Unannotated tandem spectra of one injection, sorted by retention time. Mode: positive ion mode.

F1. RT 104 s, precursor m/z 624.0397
269.9388:5.0|269.9966:2.9|287.9489:4.4|311.9434:3.1|329.9541:2.8|331.9508:4.4|351.9608:5.7|373.9641:2.9|391.9780:4.1|393.9728:5.0|395.9600:5.7|455.9892:6.0|475.9924:5.8|477.9910:3.7|540.0067:14.2|622.0295:100.0

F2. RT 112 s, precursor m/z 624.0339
289.9416:6.0|290.9312:6.5|331.9511:7.1|351.9594:4.7|371.9622:6.1|393.9702:5.4|413.9762:11.7|415.9757:5.5|456.0021:7.4|477.9897:4.5|540.0059:18.4|540.9976:6.0|622.0297:100.0

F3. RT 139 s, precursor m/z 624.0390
267.9410:4.4|288.9302:6.9|309.9583:3.1|354.9371:3.9|391.9684:5.2|393.9629:8.4|413.9773:3.8|415.9685:4.1|455.9861:5.2|475.9987:6.2|477.9850:11.4|540.0051:7.0|541.0060:3.8|558.0280:3.2|622.0280:100.0

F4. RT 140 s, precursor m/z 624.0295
290.9412:4.9|329.9560:3.8|331.9569:7.4|333.9563:4.3|351.9584:6.9|373.9596:5.2|393.9682:3.9|455.9856:6.5|475.9933:5.0|477.9909:10.3|540.0134:14.7|558.0137:4.0|622.0281:100.0|624.0255:4.4

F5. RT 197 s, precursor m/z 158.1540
102.0917:10.9|158.1539:100.0

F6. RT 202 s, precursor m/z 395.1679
91.0520:6.9|137.0434:5.2|140.0519:5.8|305.9736:6.3|358.2217:11.5|359.2237:14.0|359.2766:4.0|395.1667:100.0

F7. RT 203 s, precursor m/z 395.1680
129.0704:2.8|140.0546:2.9|161.0968:3.0|178.0661:2.9|191.0711:4.3|278.1303:3.0|326.2062:3.0|359.2242:10.7|361.2158:3.7|393.1682:2.9|395.1674:100.0

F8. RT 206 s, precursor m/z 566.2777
117.0684:6.0|119.0883:5.4|127.0533:4.6|129.0536:15.1|138.0373:7.2|166.0690:19.3|167.0772:4.5|168.0711:7.7|180.0872:6.8|194.1018:6.6|335.1549:4.5|337.1025:13.4|360.1989:10.2|361.2065:6.2|378.2125:16.4|566.2785:100.0

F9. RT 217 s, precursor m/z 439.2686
107.0845:6.4|109.0657:7.7|111.0802:5.0|121.0969:4.4|137.0954:8.5|139.0749:7.2|168.0505:5.7|179.1030:7.3|179.1415:12.3|186.0897:4.4|188.1255:4.6|207.1754:16.9|208.1793:4.3|221.1892:100.0|222.1941:23.9|223.1985:5.6|269.0995:7.4|283.1116:4.6|319.2241:16.2|422.2475:6.4|439.2687:25.1

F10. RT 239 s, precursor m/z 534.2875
97.0262:3.8|105.0775:2.8|115.0519:2.6|129.0531:5.9|134.1031:2.3|135.0637:2.7|142.0727:2.4|147.1163:2.2|152.0527:3.6|153.0557:3.3|157.0464:2.5|177.1243:2.3|180.0815:3.2|254.1016:3.5|260.1529:4.2|328.2099:8.1|346.2195:29.4|347.2211:9.0|348.2200:2.3|534.2885:100.0

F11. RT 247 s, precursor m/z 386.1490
136.9770:4.8|386.1502:100.0

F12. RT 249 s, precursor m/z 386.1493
93.0702:3.8|129.0690:5.5|139.0771:3.8|215.1027:21.4|216.1023:7.1|225.0486:3.9|263.1134:7.7|325.2068:5.2|386.1496:100.0

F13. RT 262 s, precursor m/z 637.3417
166.0595:2.3|203.1023:4.8|204.1099:6.0|243.1340:2.8|244.1422:6.5|273.1485:4.6|284.1338:3.4|285.1465:62.5|286.1510:10.0|302.1464:4.4|303.1432:3.5|307.1207:4.7|313.1755:17.4|314.1810:5.8|315.1940:2.2|325.2177:2.2|328.2240:46.7|329.1417:2.4|329.1706:4.0|329.2278:12.5|330.1765:3.7|331.1873:100.0|332.1897:23.6|333.1994:2.4|347.1505:4.7

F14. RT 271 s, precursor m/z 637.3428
164.0811:7.7|173.0912:7.6|174.0955:2.7|181.0838:3.4|190.0975:2.7|193.0830:5.3|204.1105:3.8|205.0820:17.1|219.0992:2.4|233.1137:2.5|236.1033:2.4|244.1025:2.9|245.1149:42.9|246.1211:5.4|247.1198:3.2|285.1456:3.6|313.1773:23.1|314.1783:3.8|328.2194:2.8|330.2421:2.7|331.1880:100.0|332.1912:17.1|333.1968:3.0|347.1513:2.7|365.1834:2.1

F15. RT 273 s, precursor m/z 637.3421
164.0787:4.5|173.0940:6.0|174.0931:3.2|179.0695:2.2|193.0820:3.4|203.1071:3.6|204.1089:6.8|205.0833:63.9|206.0892:4.8|221.1108:4.9|223.0802:2.1|244.1392:4.8|245.1141:16.2|246.1168:3.5|275.2035:3.6|285.1461:5.2|313.1767:11.0|314.1855:2.9|315.1841:2.3|328.2231:5.0|329.1416:5.3|331.1874:100.0|332.1891:20.9|347.1523:7.2|365.1814:2.2

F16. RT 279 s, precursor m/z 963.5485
169.0159:12.8|187.0248:35.8|199.0290:9.1|205.0364:10.5|219.0468:8.6|227.0546:23.3|229.0733:7.7|245.0691:8.0|249.0789:11.4|267.0907:12.9|279.0571:8.9|294.7363:9.4|297.0580:8.8|311.0781:7.8|323.0809:8.3|329.1430:80.0|330.1446:29.9|345.1354:7.7|347.1513:100.0|348.1557:25.7|365.1632:18.8|366.1653:10.2|459.2036:19.7|472.2001:9.8|493.2818:8.0|619.3265:10.4|637.3454:17.4|655.3515:14.7

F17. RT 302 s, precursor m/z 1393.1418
440.2070:2.6|489.0062:2.4|499.2227:3.2|549.0278:2.0|567.1202:7.8|579.1508:2.9|627.1401:32.1|628.1453:9.3|707.0679:100.0|707.1557:6.2|708.0696:22.9|709.0671:86.4|710.0696:28.7|711.0721:5.6|725.0847:2.6|1393.1530:4.0

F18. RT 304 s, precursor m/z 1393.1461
197.1274:2.2|567.1171:4.1|568.1280:3.0|581.1509:2.4|607.0510:2.2|627.1400:21.3|628.1431:10.6|704.1123:3.4|707.0677:84.4|708.0720:27.0|709.0662:100.0|710.0678:23.8|711.0660:5.6|725.0700:2.5

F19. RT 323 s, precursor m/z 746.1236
179.0867:9.8|183.1176:10.7|187.0115:13.1|194.1077:10.8|195.1175:17.1|209.1342:10.3|223.1472:100.0|224.1522:18.3|237.1649:20.1|238.1676:18.6|241.1582:19.9|265.1568:12.5|279.1734:18.4|297.1853:17.2|303.0746:20.5|305.0737:15.7|321.0829:10.7|323.0842:10.3|363.0964:15.2|365.0918:15.0|407.0875:14.8|481.2150:18.4|487.0120:17.5|489.0073:22.1|490.0085:10.9|549.0284:25.4|609.1309:11.7|669.1548:44.7

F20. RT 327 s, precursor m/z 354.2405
117.0729:4.1|129.0735:7.1|131.0833:9.5|135.1184:3.8|141.0690:4.3|143.0913:7.0|147.1168:9.9|151.0215:4.9|161.0964:4.3|173.1338:4.7|191.0674:6.2|213.1220:7.9|231.0978:11.0|270.1584:6.0|279.1940:21.6|301.2130:7.0|301.2362:5.8|339.1930:6.1|354.2405:100.0

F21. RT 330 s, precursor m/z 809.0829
199.1098:10.2|221.1317:20.6|223.1452:10.9|235.1479:25.0|237.1237:11.0|239.1434:28.3|249.1600:11.2|253.1584:28.4|267.1755:16.2|277.1588:15.2|278.1661:21.2|281.1525:12.6|295.1682:53.1|296.1748:28.0|313.1808:12.4|337.1800:11.2|355.1914:22.7|356.1937:10.6|423.0803:14.7|479.2047:23.5|539.2277:19.2|607.1151:12.7|667.1393:29.8|668.1413:16.3|727.1585:75.6|728.1604:26.2|807.0860:61.1|809.0817:100.0

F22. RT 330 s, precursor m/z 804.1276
207.1188:41.6|221.1320:100.0|235.1478:72.6|236.1544:32.8|237.1620:38.4|239.1436:55.9|253.1599:70.3|263.1421:40.0|277.1584:70.4|278.1659:53.1|279.1731:79.6|295.1688:39.8|318.0815:41.7|321.0660:39.0|355.1892:46.6|405.0707:53.3|423.0783:53.5|444.9850:37.6|484.9927:70.2|486.9964:54.6|503.0077:54.6|505.0064:60.6|545.0183:52.3|547.0156:49.8|605.0383:44.5|607.0380:62.6|727.1586:95.9|728.1699:32.3

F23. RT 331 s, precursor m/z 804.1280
221.1330:48.1|235.1487:77.6|236.1530:46.2|237.1645:33.0|239.1429:64.3|253.1580:39.7|277.1587:40.7|278.1657:44.2|279.1736:100.0|295.1688:42.6|296.1736:28.1|318.0786:27.7|335.0854:24.5|355.1895:30.0|423.0832:24.8|479.2061:24.9|484.9966:60.6|486.9949:54.9|503.0055:34.9|505.0060:31.1|539.2246:25.6|545.0184:28.6|547.0142:40.6|605.0370:30.7|607.0363:29.5|665.0602:28.4|667.0562:28.8|727.1589:72.4

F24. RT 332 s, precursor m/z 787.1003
211.1473:16.7|221.1319:47.8|235.1477:81.9|236.1540:43.1|237.1617:37.8|239.1430:44.8|254.1655:16.8|277.1603:18.0|278.1658:25.5|279.1727:90.0|315.0738:17.9|316.0793:20.8|317.0728:17.4|318.0779:18.1|333.0848:19.0|363.0606:22.3|405.0730:27.3|423.0810:18.8|484.9951:75.3|485.9997:25.7|486.9965:100.0|487.9986:22.1|503.0066:37.2|505.0061:56.1|545.0174:37.1|547.0140:34.4|605.0409:21.0|607.0367:17.3

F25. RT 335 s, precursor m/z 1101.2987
239.1406:8.7|278.1630:6.0|296.1703:6.6|313.1812:6.9|317.2078:100.0|318.2115:37.1|319.2146:11.3|355.1908:4.9|359.1567:4.8|415.2078:6.6|423.0752:6.4|479.1958:6.6|483.1112:3.7|539.2240:12.1|599.2424:9.4|607.1221:7.1|608.1066:5.7|667.1364:16.2|668.1437:5.8|727.1571:15.6|728.1713:7.5|807.0855:53.6|808.0869:29.2|809.0809:42.1|810.0824:11.4|811.0899:7.6

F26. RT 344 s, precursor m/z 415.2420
95.0855:2.5|120.0817:2.4|156.0970:2.6|173.0298:3.0|186.0368:3.8|188.0531:100.0|189.0570:16.3|190.0503:10.8|205.0782:11.4|206.0839:2.4|301.1384:2.6|335.2209:5.6|383.2148:45.7|384.2168:6.0|385.2117:3.2|396.2345:2.6|415.2408:24.2

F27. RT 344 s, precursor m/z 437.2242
119.0847:7.6|151.0755:6.0|159.1166:8.0|207.1705:5.2|221.1912:12.8|287.1940:5.0|317.2047:8.1|337.1621:5.8|437.2234:100.0

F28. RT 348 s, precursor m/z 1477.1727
223.1481:3.4|241.1587:2.2|407.0875:2.2|421.1972:9.9|425.0951:7.1|467.1090:3.0|481.2191:4.1|485.1197:2.8|541.2412:2.4|549.1121:10.5|550.1146:2.5|609.1329:10.9|610.1339:3.7|621.1696:2.0|669.1526:26.9|670.1571:9.7|671.1570:3.1|746.1185:2.2|749.0808:100.0|750.0830:27.5|751.0792:91.0|752.0816:29.0|753.0825:3.7|1477.1569:2.8

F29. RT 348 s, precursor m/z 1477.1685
223.1484:3.3|241.1588:2.9|379.1860:3.6|421.1992:10.1|425.0991:3.9|467.1065:3.8|481.2171:3.1|485.1161:3.8|541.2424:3.3|549.1115:8.6|609.1332:9.5|610.1368:2.3|669.1536:35.5|670.1566:9.0|746.1220:2.7|749.0795:88.6|750.0809:32.3|751.0782:100.0|752.0793:26.0|753.0797:5.9|1477.1680:3.6

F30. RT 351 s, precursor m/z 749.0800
157.1014:11.2|181.1013:18.2|195.1162:21.7|209.1304:13.6|211.1452:11.1|221.1320:20.5|223.1480:65.4|224.1531:17.7|237.1639:27.8|238.1693:14.0|241.1591:30.7|279.1747:26.1|297.1837:25.1|301.1793:15.4|319.0913:12.0|361.1016:14.6|365.0757:13.2|379.1860:18.0|383.0819:11.1|407.0852:13.7|421.1987:48.2|425.0928:19.5|481.2148:20.7|489.0099:21.8|549.0312:13.7|609.0537:11.2|669.1487:35.6|749.0782:100.0

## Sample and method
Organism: Cyanobacteria
MS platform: maXis
Study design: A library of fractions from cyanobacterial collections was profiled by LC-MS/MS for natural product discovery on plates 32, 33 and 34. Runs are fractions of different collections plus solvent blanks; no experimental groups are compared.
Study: Cyanobacteria Plate 32 33 34
